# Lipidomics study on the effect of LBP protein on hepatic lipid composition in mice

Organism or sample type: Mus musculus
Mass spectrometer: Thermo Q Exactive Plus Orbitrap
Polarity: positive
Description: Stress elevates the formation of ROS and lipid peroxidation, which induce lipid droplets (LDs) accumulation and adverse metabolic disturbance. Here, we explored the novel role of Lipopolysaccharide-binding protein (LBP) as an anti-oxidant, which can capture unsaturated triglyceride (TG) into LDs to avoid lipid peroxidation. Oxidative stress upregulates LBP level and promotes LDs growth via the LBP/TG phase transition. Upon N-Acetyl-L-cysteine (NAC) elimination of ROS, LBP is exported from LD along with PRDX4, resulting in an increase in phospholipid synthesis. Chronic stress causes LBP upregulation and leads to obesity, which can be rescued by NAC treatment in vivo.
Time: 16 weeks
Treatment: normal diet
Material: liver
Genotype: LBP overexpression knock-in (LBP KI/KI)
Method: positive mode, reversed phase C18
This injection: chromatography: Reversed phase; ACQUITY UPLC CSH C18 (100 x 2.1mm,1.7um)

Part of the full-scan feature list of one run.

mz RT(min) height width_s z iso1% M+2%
203.4024 10.73 5.2e5 7 - - -
871.6714 10.73 4.4e5 7 - - -
203.4086 10.73 2.9e5 5 - - -
1168.2347 10.73 2.6e5 5 - - -
504.3922 10.73 2.4e5 188 - - -
508.5842 10.73 2.2e5 7 - - -
970.5775 10.73 2.0e5 5 - - -
208.6472 10.73 2.0e5 5 - - -
610.4593 10.73 1.3e5 23 - - -
344.2443 10.73 1.0e5 37 - - -
476.3606 10.73 9.5e4 30 - - -
794.6099 10.75 1.3e6 6 1 45 -
745.6238 10.75 1.0e6 7 - - -
715.5307 10.75 1.0e6 7 1 63 -
710.5755 10.75 8.4e5 6 1 48 -
762.4279 10.75 4.8e5 10 2 48 -
731.5042 10.75 3.0e5 5 - - -
755.9127 10.75 2.5e5 5 - - -
1502.9562 10.75 2.4e5 10 - - -
1144.6924 10.75 1.9e5 5 2 148 -
366.1412 10.75 1.9e5 8 - - -
301.5405 10.75 1.8e5 10 - - -
327.2181 10.75 1.3e5 181 - - -
784.6692 10.75 1.3e5 11 - - -
1147.7105 10.75 1.3e5 7 - - -
251.1653 10.75 1.2e5 126 - - -
298.2753 10.75 1.2e5 83 - - -
294.2159 10.75 1.1e5 32 - - -
312.2265 10.75 1.0e5 40 - - -
313.2021 10.75 9.0e4 32 - - -
251.1288 10.75 8.6e4 18 - - -
1473.9211 10.77 1.6e6 7 1 76 29
1488.1059 10.77 1.0e6 5 1 89 -
798.5447 10.77 7.8e5 8 1 57 -
782.5128 10.77 6.7e5 7 1 45 -
603.5378 10.77 6.7e5 7 1 49 -
1510.0862 10.77 6.0e5 5 - - -
845.6774 10.77 4.8e5 5 1 41 -
1133.6999 10.77 4.7e5 5 2 114 -
747.9250 10.77 3.9e5 8 2 86 -
1438.8842 10.77 3.0e5 6 1 85 -
828.5098 10.77 2.1e5 5 - - -
1494.8450 10.77 1.8e5 7 1 119 -
820.5268 10.77 1.7e5 7 - - -
1501.8556 10.77 1.5e5 5 - - -
385.2964 10.77 1.3e5 39 - - -
228.1968 10.77 1.1e5 40 - - -
397.3120 10.77 1.0e5 104 - - -
264.1970 10.77 8.7e4 102 - - -
788.5215 10.80 2.0e6 8 1 43 -
540.5377 10.80 5.7e5 7 - - -
774.5451 10.80 3.9e5 5 1 61 -
850.4938 10.80 2.7e5 7 - - -
1279.8323 10.80 2.0e5 10 1 88 -
844.4827 10.80 1.8e5 5 - - -
866.4654 10.80 1.6e5 7 - - -
925.5100 10.80 1.5e5 5 - - -
804.4957 10.80 1.5e5 5 - - -
325.2024 10.80 1.1e5 306 - - -
546.4394 10.80 1.1e5 37 - - -
822.6021 10.82 1.6e6 6 1 43 -
742.5762 10.82 1.5e6 7 1 38 -
452.4847 10.82 6.0e5 6 - - -
856.5095 10.82 5.3e5 8 1 50 -
828.5548 10.82 4.9e5 7 1 43 -
892.3023 10.82 4.4e5 6 - - -
562.5196 10.82 4.3e5 7 - - -
862.5775 10.82 3.3e5 6 - - -
894.3007 10.82 3.0e5 6 - - -
798.6593 10.82 1.3e5 5 - - -
924.4970 10.82 1.2e5 11 - - -
768.5924 10.84 9.0e5 8 1 46 -
914.5901 10.84 1.9e5 5 - - -
850.6341 10.84 1.4e5 6 - - -
232.1171 10.84 1.2e5 272 - - -
615.4909 10.84 1.1e5 6 - - -
686.4453 10.84 9.8e4 28 - - -
1253.8159 10.86 1.8e5 10 1 100 -
1275.7982 10.86 1.2e5 5 - - -
609.5325 10.86 1.1e5 7 - - -
1237.8209 10.89 2.1e5 5 1 85 -
1072.3141 10.91 1.4e6 5 1 99 99
1100.3291 10.91 3.8e5 5 - - -
1099.3240 10.91 2.9e5 5 - - -
356.9109 10.91 1.5e5 28 - - -
424.8988 10.91 1.2e5 23 - - -
388.2559 10.91 9.3e4 30 - - -
339.2909 10.93 6.9e5 8 1 25 -
508.5842 10.93 6.7e5 7 1 41 -
226.9527 10.93 4.8e5 29 - - -
667.5303 10.93 3.2e5 7 1 36 -
688.5928 10.93 2.5e5 7 - - -
757.5031 10.93 2.5e5 5 - - -
295.9579 10.93 9.8e4 26 - - -
766.5816 10.93 9.1e4 8 - - -
586.5439 10.93 8.7e4 25 - - -
796.6254 10.95 1.7e6 8 1 50 11
712.5918 10.95 1.5e6 7 1 50 14
804.5550 10.95 9.9e5 7 1 55 -
601.4840 10.95 2.8e5 7 - - -
822.6412 10.95 2.7e5 8 1 56 -
818.6076 10.95 2.5e5 8 - - -
801.5637 10.95 1.5e5 7 - - -
822.5423 10.95 1.2e5 5 - - -
894.5243 10.95 1.2e5 5 - - -
216.9238 10.95 9.9e4 25 - - -
278.8944 10.95 9.0e4 22 - - -
778.5788 10.98 1.1e6 8 1 49 17
772.6245 10.98 4.8e5 10 - - -
770.6084 10.98 1.9e5 8 - - -
755.5814 10.98 1.7e5 5 - - -
272.9456 10.98 9.6e4 21 - - -
816.5551 11.00 1.0e6 7 1 53 17
838.5390 11.00 4.0e5 7 1 48 -
876.8052 11.02 2.0e6 6 1 58 28
822.6025 11.02 1.9e6 7 1 48 -
874.7899 11.02 1.4e6 6 - - -
902.8210 11.02 6.8e5 11 - - -
852.8051 11.02 5.0e5 6 1 56 -
850.7896 11.02 4.5e5 6 - - -
880.8365 11.02 4.0e5 6 - - -
890.5902 11.02 3.5e5 7 1 53 -
766.6167 11.02 2.5e5 7 1 54 -
888.6526 11.02 2.3e5 7 - - -
882.7645 11.02 1.4e5 13 - - -
200.1519 11.02 1.3e5 6 - - -
860.6188 11.05 6.4e5 7 1 50 -
627.4997 11.05 4.9e5 10 1 41 -
452.4848 11.05 2.6e5 8 - - -
622.5444 11.05 2.2e5 8 1 50 -
643.4734 11.05 1.9e5 8 - - -
814.5369 11.07 1.0e6 7 1 45 -
884.6182 11.07 5.9e5 7 1 54 -
882.5250 11.07 3.0e5 7 1 45 -
820.5969 11.07 2.4e5 25 - - -
808.5257 11.07 1.3e5 6 - - -
661.4691 11.07 1.2e5 18 - - -
452.3969 11.07 1.1e5 93 - - -
856.6691 11.07 1.1e5 6 - - -
380.2156 11.07 9.7e4 25 - - -
283.1552 11.07 8.7e4 18 - - -
834.6027 11.09 8.3e5 8 1 42 -
732.5579 11.09 4.4e5 10 1 55 -
754.5389 11.09 1.4e5 7 - - -
902.5894 11.09 1.4e5 6 - - -
710.5743 11.09 8.9e4 11 - - -
826.6367 11.12 3.3e5 10 1 49 -
724.5292 11.12 3.0e5 7 - - -
715.5304 11.12 1.8e5 10 - - -
845.6157 11.12 1.3e5 29 - - -
746.5103 11.12 1.3e5 6 - - -
774.5451 11.14 1.7e6 6 1 50 12
804.5556 11.14 1.6e6 7 1 51 -
702.5472 11.14 9.5e5 7 1 46 -
876.8055 11.14 8.4e5 6 1 57 -
778.5788 11.14 7.7e5 7 1 52 -
796.5272 11.14 7.5e5 6 1 41 -
826.5375 11.14 7.0e5 7 1 50 15
874.7897 11.14 6.7e5 4 - - -
850.7899 11.14 2.5e5 4 - - -
550.6315 11.14 2.4e5 19 1 48 -
864.5139 11.14 2.0e5 6 - - -
894.5275 11.14 1.9e5 6 - - -
1178.7684 11.14 1.2e5 8 - - -
243.0205 11.14 9.9e4 21 - - -
772.6254 11.16 1.3e6 7 1 51 11
794.6083 11.16 2.5e5 6 1 47 -
1183.7225 11.16 1.2e5 10 - - -
857.7602 11.16 1.0e5 29 - - -
307.2280 11.16 9.5e4 25 - - -
301.2176 11.18 4.2e5 6 - - -
540.4505 11.18 1.3e5 58 - - -
579.4423 11.21 1.2e5 6 - - -
372.8836 11.21 9.3e4 26 - - -
707.5060 11.23 4.9e5 8 - - -
563.4679 11.23 2.3e5 6 - - -
362.9279 11.23 9.8e4 23 - - -
691.5313 11.25 1.7e6 7 1 46 -
852.5748 11.25 6.1e5 7 1 44 -
800.5611 11.25 3.8e5 12 1 39 -
768.9326 11.28 6.5e5 7 2 75 -
819.6009 11.28 4.3e5 25 - - -
617.5165 11.28 2.8e5 7 - - -
875.6265 11.28 2.2e5 5 - - -
850.6336 11.28 1.1e5 6 - - -
1492.8920 11.30 2.1e6 8 1 90 39
876.8051 11.30 1.8e6 5 1 52 24
826.6352 11.30 1.1e6 7 1 51 16
1487.9382 11.30 6.4e5 7 1 77 40
848.6164 11.30 3.9e5 5 1 62 -
807.5755 11.30 3.6e5 4 - - -
704.5631 11.30 3.1e5 7 - - -
1162.7410 11.30 2.9e5 7 2 124 -
742.6157 11.30 2.7e5 8 - - -
764.5276 11.30 1.8e5 9 - - -
432.2824 11.30 1.3e5 29 - - -
758.5733 11.32 1.5e6 11 1 44 -
681.4888 11.32 1.4e6 8 1 50 -
1187.7555 11.32 7.5e5 8 1 75 22
1209.7387 11.32 7.1e5 9 1 75 30
584.5272 11.32 6.2e5 7 - - -
754.5787 11.32 5.8e5 7 1 70 -
605.4564 11.32 5.5e5 7 1 36 -
688.5893 11.32 5.4e5 9 1 52 -
599.5060 11.32 4.8e5 11 - - -
940.5608 11.32 2.5e5 9 1 50 -
823.6104 11.32 2.1e5 9 1 71 -
908.5704 11.32 2.0e5 7 - - -
643.5336 11.32 2.0e5 5 - - -
1169.7455 11.32 1.8e5 8 - - -
202.8980 11.32 1.5e5 5 - - -
345.2651 11.32 1.4e5 87 - - -
906.2632 11.32 1.2e5 18 - - -
500.3974 11.32 1.1e5 19 - - -
249.2225 11.32 1.1e5 110 - - -
981.2845 11.32 9.3e4 90 - - -
811.1025 11.35 1.2e6 5 - - -
1204.7824 11.35 1.1e6 8 1 70 31
864.6503 11.35 8.6e5 8 1 61 -
847.6716 11.35 5.5e5 7 1 39 -
846.6728 11.35 4.8e5 7 - - -
872.5716 11.35 4.4e5 8 1 60 -
868.5598 11.35 4.2e5 8 1 49 61
1576.2288 11.35 3.9e5 5 - - -
730.5777 11.35 3.6e5 7 - - -
202.6469 11.35 3.6e5 8 - - -
800.1099 11.35 3.4e5 5 - - -
1453.1242 11.35 3.2e5 5 1 79 -
832.6549 11.35 3.0e5 5 - - -
413.7866 11.35 2.7e5 7 - - -
780.5939 11.35 2.5e5 7 - - -
930.5510 11.35 2.5e5 8 1 59 -
886.6335 11.35 2.3e5 7 - - -
842.6721 11.35 2.1e5 12 - - -
956.5328 11.35 2.0e5 8 - - -
909.5741 11.35 1.9e5 5 - - -
202.6529 11.35 1.9e5 5 - - -
1502.9339 11.35 1.8e5 5 - - -
341.2702 11.35 1.4e5 333 - - -
340.2940 11.35 1.4e5 11 - - -
1151.7486 11.35 1.4e5 5 - - -
894.5659 11.35 1.3e5 8 - - -
235.1704 11.35 1.3e5 81 - - -
221.1547 11.35 1.2e5 54 - - -
202.9034 11.35 1.2e5 5 - - -
1024.5246 11.35 1.2e5 7 - - -
283.2837 11.35 1.2e5 32 - - -
686.5753 11.37 1.0e6 8 1 56 -
728.5621 11.37 1.0e6 7 1 44 -
818.5684 11.37 7.3e5 7 1 38 -
780.5557 11.37 4.4e5 9 1 43 -
946.5758 11.37 4.3e5 9 1 83 -
895.5800 11.37 3.8e5 8 - - -
888.5435 11.37 3.5e5 8 1 47 -
1231.7209 11.37 2.9e5 11 1 47 35
835.6092 11.37 2.3e5 9 - - -
693.5371 11.37 2.3e5 8 - - -
957.5381 11.37 2.3e5 5 - - -
776.5608 11.37 1.9e5 7 - - -
714.6077 11.37 1.8e5 12 - - -
572.4911 11.37 1.4e5 93 - - -
1014.5665 11.37 1.2e5 7 - - -
237.1497 11.37 1.2e5 87 - - -
960.4986 11.37 1.2e5 8 - - -
253.1446 11.37 1.1e5 65 - - -
268.2000 11.37 1.1e5 109 - - -
233.1546 11.37 8.8e4 33 - - -
796.5876 11.39 2.1e6 7 1 53 19
860.6178 11.39 1.8e6 5 1 61 18
820.5878 11.39 1.3e6 7 1 51 -
842.5690 11.39 3.8e5 5 - - -
301.5463 11.39 3.2e5 11 - - -
822.6362 11.39 2.7e5 5 - - -
928.6055 11.39 2.4e5 5 - - -
840.5517 11.39 1.5e5 8 - - -
221.1184 11.39 1.1e5 196 - - -
263.1654 11.39 1.0e5 98 - - -
770.5737 11.43 1.3e6 5 1 47 14
901.6433 11.43 2.8e5 5 1 68 -
793.5606 11.43 1.8e5 7 - - -
814.5449 11.43 1.5e5 12 - - -
844.6489 11.43 1.4e5 10 1 62 -
466.5007 11.46 2.6e5 7 - - -
787.6635 11.48 2.7e5 7 - - -
285.2225 11.50 3.1e5 7 - - -
882.7633 11.50 1.3e5 8 - - -
833.6092 11.53 1.4e5 7 - - -
863.6343 11.53 9.9e4 12 - - -
1208.0087 11.55 1.9e6 5 1 78 34
683.4872 11.55 1.4e6 5 1 41 -
840.6519 11.55 1.2e6 8 1 50 18
575.5059 11.55 1.2e6 7 1 39 -
730.5782 11.55 1.0e6 7 1 41 -
677.4697 11.55 4.9e5 5 1 44 -
314.2785 11.55 3.8e5 10 - - -
745.4584 11.55 3.7e5 5 - - -
593.5175 11.55 3.7e5 7 - - -
673.4581 11.55 3.5e5 5 - - -
752.5613 11.55 3.1e5 7 1 43 -
846.6419 11.55 2.7e5 5 - - -
813.4459 11.55 2.1e5 5 - - -
800.5599 11.55 2.1e5 5 - - -
228.1970 11.55 9.3e4 60 - - -
436.3442 11.55 9.2e4 16 - - -
544.4601 11.55 9.0e4 56 - - -
370.3332 11.55 8.7e4 57 - - -
337.2751 11.57 1.3e6 10 1 22 -
1234.0249 11.57 9.2e5 7 1 104 -
778.5782 11.57 5.1e5 7 1 62 -
751.5666 11.57 1.4e5 56 - - -
236.1687 11.57 1.2e5 18 - - -
272.9457 11.57 1.1e5 56 - - -
209.1183 11.57 1.0e5 90 - - -
793.5997 11.57 9.7e4 7 - - -
292.2284 11.57 8.8e4 65 - - -
836.6180 11.59 1.8e6 8 1 59 -
720.5577 11.59 7.1e5 5 1 42 -
904.6054 11.59 2.9e5 8 1 56 -
742.5403 11.59 1.9e5 7 - - -
245.2275 11.59 1.5e5 34 - - -
203.6558 11.59 1.4e5 10 - - -
972.5943 11.59 1.3e5 8 - - -
980.2837 11.59 1.1e5 95 - - -
388.2558 11.59 1.0e5 14 - - -
225.2224 11.59 9.9e4 58 - - -
432.2825 11.59 9.5e4 39 - - -
239.1500 11.59 8.9e4 23 - - -
290.2702 11.59 8.7e4 12 - - -
709.5019 11.62 1.4e6 5 1 41 -
601.5226 11.62 1.3e6 5 1 47 -
1260.0403 11.62 1.3e6 7 1 88 -
339.2909 11.62 1.3e6 8 1 23 -
619.5332 11.62 1.2e6 5 1 38 -
588.5355 11.62 7.9e5 7 1 40 -
566.5531 11.62 6.5e5 7 1 35 -
703.4857 11.62 4.0e5 5 - - -
699.4738 11.62 3.4e5 5 - - -
771.4723 11.62 3.3e5 5 1 42 -
548.5426 11.62 2.9e5 5 - - -
700.4785 11.62 2.5e5 10 - - -
761.4658 11.62 2.0e5 5 - - -
777.4898 11.62 1.4e5 5 - - -
381.3170 11.62 1.2e5 91 - - -
285.1709 11.62 1.0e5 60 - - -
201.1132 11.62 9.9e4 31 - - -
202.1084 11.62 9.6e4 36 - - -
204.1241 11.62 9.4e4 21 - - -
216.1604 11.62 8.8e4 14 - - -
214.1812 11.62 8.8e4 72 - - -
754.5776 11.64 3.1e5 8 1 58 -
776.6194 11.64 2.2e5 8 1 72 -
369.3532 11.64 9.8e4 8 - - -
660.5599 11.66 2.7e5 10 1 57 -
868.4799 11.66 1.1e5 5 - - -
790.5372 11.69 1.2e6 8 1 43 14
717.5468 11.69 8.3e5 5 1 46 -
665.5154 11.69 5.0e5 8 1 59 -
712.5913 11.69 3.9e5 7 1 49 -
822.6051 11.69 3.4e5 8 1 64 -
858.5257 11.69 3.1e5 8 1 66 -
605.5539 11.69 1.7e5 5 - - -
852.5081 11.69 1.6e5 7 - - -
774.5970 11.69 1.3e5 22 - - -
926.5136 11.69 1.2e5 5 - - -
844.5859 11.69 1.2e5 5 - - -
830.5266 11.69 9.8e4 5 - - -
1146.3329 11.71 9.8e5 7 1 106 105
804.6377 11.71 3.6e5 7 - - -
1174.3478 11.71 1.8e5 6 1 92 -
766.5820 11.71 8.8e4 10 - - -
818.5714 11.73 1.1e6 7 1 50 14
840.5533 11.73 5.5e5 7 1 49 -
848.6584 11.73 3.8e5 7 1 56 -
967.3235 11.73 3.2e5 6 1 71 -
966.3228 11.73 3.1e5 4 - - -
640.5677 11.73 1.6e5 7 - - -
908.5407 11.73 1.5e5 6 - - -
851.7935 11.73 9.2e4 8 - - -
618.5861 11.73 8.9e4 6 - - -
691.5314 11.75 1.6e6 7 1 46 14
686.5762 11.75 9.3e5 7 1 48 13
876.8055 11.75 7.4e5 4 1 54 -
707.5053 11.75 6.0e5 7 - - -
874.7898 11.75 5.2e5 4 - - -
756.6384 11.75 1.7e5 7 - - -
780.5941 11.75 1.6e5 6 1 53 -
843.9298 11.80 1.9e5 7 2 99 -
780.9177 11.80 1.2e5 6 - - -
761.6559 11.80 1.1e5 6 - - -
775.9407 11.83 1.5e6 8 2 81 -
1501.9547 11.83 9.8e5 7 1 78 41
761.9415 11.83 3.7e5 6 2 92 -
776.6203 11.83 3.7e5 7 1 51 94
1528.8903 11.83 3.2e5 6 1 113 -
835.2872 11.83 2.9e5 6 - - -
769.9274 11.83 2.3e5 6 2 69 -
772.9325 11.83 1.8e5 6 - - -
1522.8767 11.83 1.7e5 6 1 93 -
821.6550 11.85 1.5e6 7 1 51 15
831.6992 11.85 4.4e5 7 1 59 -
